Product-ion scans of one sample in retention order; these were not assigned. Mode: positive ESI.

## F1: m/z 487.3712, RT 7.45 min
Ion m/z   I(rel)
211.088   100
139.110   95
225.080   95
207.062   91
255.179   89
419.186   89
357.133   86
361.237   86
230.157   84
375.142   84
216.182   82
454.855   82
261.117   79
428.329   77
433.265   77
151.146   75
321.906   75
356.254   74
183.059   72
214.922   72
452.278   72
175.033   70
178.095   70
228.064   70
202.092   68
259.092   68
163.028   67
268.185   67

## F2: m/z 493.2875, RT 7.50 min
Ion m/z   I(rel)
491.339   100
433.250   66
321.135   61
235.087   53
226.114   50
426.211   50
387.242   47
322.136   46
269.138   45
141.018   44
250.102   44
441.144   44
130.074   43
319.006   43
219.094   42
407.231   42
242.109   41
277.141   41
332.258   41
406.226   41
459.208   41
176.982   40
262.137   40
374.422   40
378.233   40
381.133   40
472.235   40
202.055   39

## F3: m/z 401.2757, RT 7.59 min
Ion m/z   I(rel)
399.306   100
122.105   26
185.079   24
317.206   24
202.171   23
345.169   22
125.008   22
342.136   21
126.060   21
135.116   21
136.926   21
139.070   21
164.914   20
100.986   19
171.139   19
270.213   19
283.080   19
343.190   19
237.219   18
241.038   18
366.210   18
301.220   18
383.304   18
230.043   17
286.304   17
305.174   17
140.077   16
221.123   16

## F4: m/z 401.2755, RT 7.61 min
Ion m/z   I(rel)
399.307   100
345.247   18
123.119   15
155.072   15
381.323   15
347.187   15
111.121   14
134.100   14
95.091    13
167.055   13
158.927   13
202.137   13
327.148   13
110.072   12
387.250   12
231.049   12
393.191   12
240.140   12
286.065   12
115.094   12
133.103   12
286.314   12
330.084   12
164.919   11
207.030   11
385.212   11
145.043   11
180.149   11

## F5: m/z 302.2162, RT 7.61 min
Ion m/z   I(rel)
302.216   100
175.117   79
270.112   79
224.069   76
109.102   75
293.137   75
282.140   73
121.069   70
247.051   70
120.092   67
131.086   63
96.050    62
143.110   62
205.033   62
245.166   59
130.885   57
191.056   56
299.068   56
204.174   52
244.194   44
136.094   43
172.091   43
204.145   36
108.110   29
132.086   25

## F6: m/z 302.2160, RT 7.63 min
Ion m/z   I(rel)
105.068   100
107.088   63
111.027   56
169.995   54
123.084   53
265.244   53
295.147   50
111.121   49
126.071   49
167.024   49
120.084   48
131.003   47
221.926   47
134.104   46
284.203   46
117.073   43
136.931   39
172.101   38
251.122   38
175.138   36
186.047   36
268.997   36
190.078   35
197.048   33
143.106   32
212.917   32
95.048    31
158.093   31

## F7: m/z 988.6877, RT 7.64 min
Ion m/z   I(rel)
388.244   100
623.406   53
389.250   40
392.309   11
390.257   10
625.418   9
394.231   9
624.409   9
814.730   7
532.819   7
386.690   6
391.266   6
854.941   6
626.417   6
285.836   6
551.331   6
859.732   6
319.230   5
393.221   5
253.161   5
388.173   5
392.220   5
401.259   5
328.329   5
387.284   5
391.273   5
479.198   5
627.348   5

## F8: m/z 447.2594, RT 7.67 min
Ion m/z   I(rel)
445.340   100
134.980   93
313.273   56
208.025   48
288.064   46
260.144   45
191.110   45
239.071   43
142.830   42
209.080   42
111.081   39
403.343   39
311.275   38
196.001   37
281.094   37
349.245   37
97.100    36
109.068   36
137.092   36
235.179   36
377.219   36
294.676   36
330.034   36
353.270   36
358.406   36
133.097   34
313.178   34
177.008   33

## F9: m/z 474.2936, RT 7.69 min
Ion m/z   I(rel)
414.257   100
364.289   55
202.120   51
238.149   48
302.142   46
207.097   44
263.174   44
306.149   41
395.203   38
415.278   36
149.103   34
456.432   34
149.132   32
223.090   32
191.178   31
192.186   31
242.064   31
291.154   31
471.514   31
123.042   30
235.115   30
113.096   29
190.084   29
194.064   29
222.196   29
244.260   29
363.155   29
385.056   29

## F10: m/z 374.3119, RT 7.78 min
Ion m/z   I(rel)
243.123   100
363.230   93
98.980    91
278.886   89
159.118   85
156.092   81
170.071   81
315.203   80
343.212   78
165.126   76
217.069   76
316.791   74
202.126   72
236.161   70
315.150   70
142.053   69
341.169   69
356.100   69
153.066   67
164.082   67
257.129   67
283.147   67
291.133   67
353.057   67
355.173   67
221.014   65
348.186   65
105.073   63

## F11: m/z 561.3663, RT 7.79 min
Ion m/z   I(rel)
501.328   100
559.378   64
225.113   57
391.248   54
375.304   49
349.202   47
235.090   46
244.188   45
350.187   45
118.092   44
228.130   43
347.184   43
503.376   43
505.257   43
558.302   43
559.295   43
175.128   42
558.392   42
267.111   41
361.162   41
465.362   41
277.179   40
500.299   40
246.139   39
364.859   39
507.452   39
514.290   39
262.150   38

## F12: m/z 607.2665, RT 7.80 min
Ion m/z   I(rel)
607.264   100
375.308   26
605.383   23
150.943   23
137.134   21
551.287   21
334.282   20
355.128   20
363.181   19
390.142   19
251.132   18
392.193   18
526.540   18
347.195   18
362.267   18
444.754   18
505.327   18
387.242   18
549.231   18
605.484   18
356.269   17
547.235   17
345.225   17
379.185   17
433.249   17
534.194   17
338.048   16
378.213   16

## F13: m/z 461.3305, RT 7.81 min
Ion m/z   I(rel)
459.344   100
347.189   61
132.996   60
147.114   59
397.171   56
183.121   53
321.260   53
223.070   52
285.163   52
185.114   51
284.102   51
285.000   49
187.115   48
207.033   48
139.110   47
248.951   47
299.065   47
401.330   47
405.292   47
217.195   46
295.195   46
169.130   45
270.956   45
333.206   45
213.161   44
329.134   44
404.311   44
415.176   44

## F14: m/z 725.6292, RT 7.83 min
Ion m/z   I(rel)
374.303   100
375.305   17
213.172   11
376.306   11
723.363   11
592.807   11
486.260   10
243.095   10
537.451   10
372.160   10
149.139   10
429.244   10
375.249   9
414.179   9
184.070   9
290.960   9
337.195   9
413.264   9
363.313   9
309.200   9
371.182   8
432.317   8
550.785   8
568.630   8
333.274   8
350.328   8
722.394   8
297.171   8

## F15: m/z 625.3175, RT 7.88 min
Ion m/z   I(rel)
565.279   100
320.187   96
551.263   84
288.923   63
315.157   62
507.317   60
374.298   59
314.941   58
405.308   58
235.133   57
623.395   57
379.359   56
498.978   56
245.240   54
210.089   53
371.285   53
596.250   53
286.314   52
249.262   51
355.315   51
379.185   51
231.031   49
350.187   49
473.304   49
564.414   49
239.077   48
367.231   48
553.278   48

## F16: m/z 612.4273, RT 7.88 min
Ion m/z   I(rel)
186.120   100
609.419   63
470.865   58
374.301   56
464.285   53
558.608   53
547.329   52
215.150   50
609.276   50
159.085   49
328.164   49
252.145   48
299.203   48
325.271   48
482.839   48
453.095   47
453.273   47
610.892   47
610.236   44
373.117   42
387.148   42
543.230   42
608.744   42
218.918   41
331.265   41
335.145   41
449.826   41
540.344   41

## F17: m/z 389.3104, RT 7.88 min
Ion m/z   I(rel)
135.072   100
260.937   89
175.987   88
256.038   88
149.022   86
165.088   84
138.028   82
197.112   79
163.074   77
291.877   77
181.013   75
373.217   75
112.082   71
230.100   71
326.263   71
139.110   70
331.221   70
153.017   68
333.158   68
113.064   66
228.034   66
253.142   66
314.144   64
168.037   59
296.856   59
192.937   57
338.102   57
278.238   55

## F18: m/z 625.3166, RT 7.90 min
Ion m/z   I(rel)
623.418   100
208.936   95
216.926   95
109.066   90
307.149   90
552.281   90
174.139   84
167.068   83
288.935   79
596.242   78
299.158   76
454.248   76
519.275   76
175.130   74
321.210   74
503.389   72
623.318   72
117.106   71
295.178   71
321.181   71
566.284   71
225.148   69
499.302   69
290.152   67
501.341   67
557.338   67
565.273   67
608.409   67

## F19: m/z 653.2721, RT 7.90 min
Ion m/z   I(rel)
566.259   100
593.238   77
579.205   59
339.150   50
316.239   45
403.283   45
334.270   43
127.124   41
199.089   40
595.236   40
222.145   39
420.242   39
452.837   39
543.211   39
295.144   38
646.175   38
137.057   36
650.397   36
651.419   36
385.224   35
426.239   35
535.275   35
585.343   35
595.387   35
184.073   35
283.180   35
472.230   35
480.842   35

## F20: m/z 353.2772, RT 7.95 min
Ion m/z   I(rel)
149.006   100
262.135   100
257.084   95
213.137   93
95.085    89
179.074   89
142.027   87
241.103   84
179.013   82
147.083   78
164.156   78
274.088   78
316.274   78
326.141   78
109.062   75
205.125   75
149.117   71
351.178   71
145.103   69
168.096   69
109.101   67
133.100   65
156.008   65
161.133   65
268.939   65
142.996   64
110.106   60
338.333   60

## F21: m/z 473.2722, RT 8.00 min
Ion m/z   I(rel)
165.088   100
181.120   30
471.336   23
165.052   22
325.231   21
167.106   20
134.982   14
363.310   14
147.051   13
111.085   13
137.061   13
313.016   13
181.096   12
185.090   12
183.061   12
191.069   12
166.088   11
373.209   11
387.323   11
393.704   11
417.174   11
437.206   11
195.096   11
197.137   11
165.029   10
175.043   10
195.144   10
277.127   10

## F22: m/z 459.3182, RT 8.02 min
Ion m/z   I(rel)
457.348   100
251.197   23
215.098   22
399.253   22
277.141   20
275.923   19
412.335   19
356.217   18
373.230   18
266.994   18
275.120   17
397.247   16
401.164   16
343.190   16
385.103   16
401.297   16
169.089   16
252.146   16
349.286   16
457.210   16
423.323   15
301.144   15
403.311   15
293.171   14
403.279   14
407.210   14
193.083   14
289.211   14

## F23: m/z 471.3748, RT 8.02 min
Ion m/z   I(rel)
165.088   100
181.120   84
167.099   18
246.111   18
335.221   18
303.213   17
165.054   17
345.166   16
469.238   14
195.102   14
227.025   14
231.040   14
326.235   14
138.079   14
268.058   14
469.325   14
132.100   13
189.122   13
212.917   13
325.238   13
418.224   13
192.081   13
267.150   13
329.167   13
401.299   13
417.215   13
319.226   12
403.059   12

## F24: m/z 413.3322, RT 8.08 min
Ion m/z   I(rel)
153.055   100
328.225   42
327.208   39
123.081   37
173.897   37
109.102   37
137.101   37
224.140   37
171.121   35
239.126   35
191.095   34
259.127   34
324.141   34
233.120   33
327.241   33
329.198   33
238.231   32
408.254   32
107.082   32
329.218   32
325.207   31
357.148   30
369.154   30
123.039   29
141.148   29
189.160   29
158.133   28
171.061   28

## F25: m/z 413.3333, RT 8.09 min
Ion m/z   I(rel)
153.054   100
214.068   35
336.151   31
251.094   29
230.115   28
317.167   28
135.116   27
214.182   26
217.078   25
269.922   25
303.147   25
107.082   25
117.071   25
169.032   24
236.104   24
371.193   24
137.064   24
154.055   24
383.234   24
155.035   23
191.059   23
241.140   23
359.186   23
109.064   23
123.079   23
123.117   22
281.174   22
325.171   22

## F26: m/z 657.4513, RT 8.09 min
Ion m/z   I(rel)
323.185   100
267.122   95
324.188   32
415.174   30
433.186   29
268.123   24
471.236   24
527.299   18
416.172   11
219.177   9
528.304   8
325.199   7
379.244   7
285.129   7
472.244   7
150.062   6
583.360   6
489.243   6
269.130   5
434.187   5
229.105   5
529.343   4
429.438   4
147.092   4
149.065   4
543.309   4
353.218   4
414.974   4

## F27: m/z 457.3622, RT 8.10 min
Ion m/z   I(rel)
325.211   100
317.174   89
328.229   85
163.148   78
362.207   75
455.365   75
397.223   74
177.164   71
239.059   71
425.245   68
193.803   66
378.209   66
109.100   65
321.224   65
103.013   63
357.314   63
388.281   63
112.998   62
135.117   62
267.117   62
284.139   62
395.238   62
121.100   60
331.268   60
404.371   58
423.003   58
166.991   57
181.093   57

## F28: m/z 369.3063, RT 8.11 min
Ion m/z   I(rel)
193.050   100
134.058   85
201.080   85
345.228   83
327.220   81
175.035   79
227.055   79
328.182   79
341.203   79
295.859   78
126.134   76
163.031   74
219.174   74
282.100   72
179.178   71
155.995   67
225.190   67
303.216   67
343.124   67
328.279   66
150.135   64
156.996   64
165.024   64
153.125   62
214.126   62
190.075   60
351.167   60
145.101   59

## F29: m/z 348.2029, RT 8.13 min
Ion m/z   I(rel)
219.174   100
317.144   40
335.159   24
220.175   16
277.160   14
336.153   12
129.072   12
171.061   11
236.123   11
109.095   11
203.137   11
318.139   11
336.209   11
218.100   10
223.054   10
289.139   10
121.098   10
268.140   10
319.186   10
164.209   10
218.138   10
237.108   10
207.974   9
219.127   9
311.154   9
323.192   9
346.135   9
177.177   9

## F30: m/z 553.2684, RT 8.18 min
Ion m/z   I(rel)
551.317   100
419.175   86
264.127   68
276.095   63
209.063   62
243.132   62
268.110   62
550.324   62
277.181   61
551.365   61
220.937   59
337.161   59
429.372   59
175.120   58
213.050   58
267.117   58
531.805   58
277.091   57
551.107   56
362.354   53
406.218   53
437.319   53
550.813   53
98.978    52
471.155   52
101.036   51
308.885   51
387.156   51

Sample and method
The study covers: Acropora, Porites
Mass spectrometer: maXis
Sample: transect sample: E; setting: Starbuck island; extract: 70% methanol; material: coral or algae tissue disc; method: maXis qTOF positive mode
Project: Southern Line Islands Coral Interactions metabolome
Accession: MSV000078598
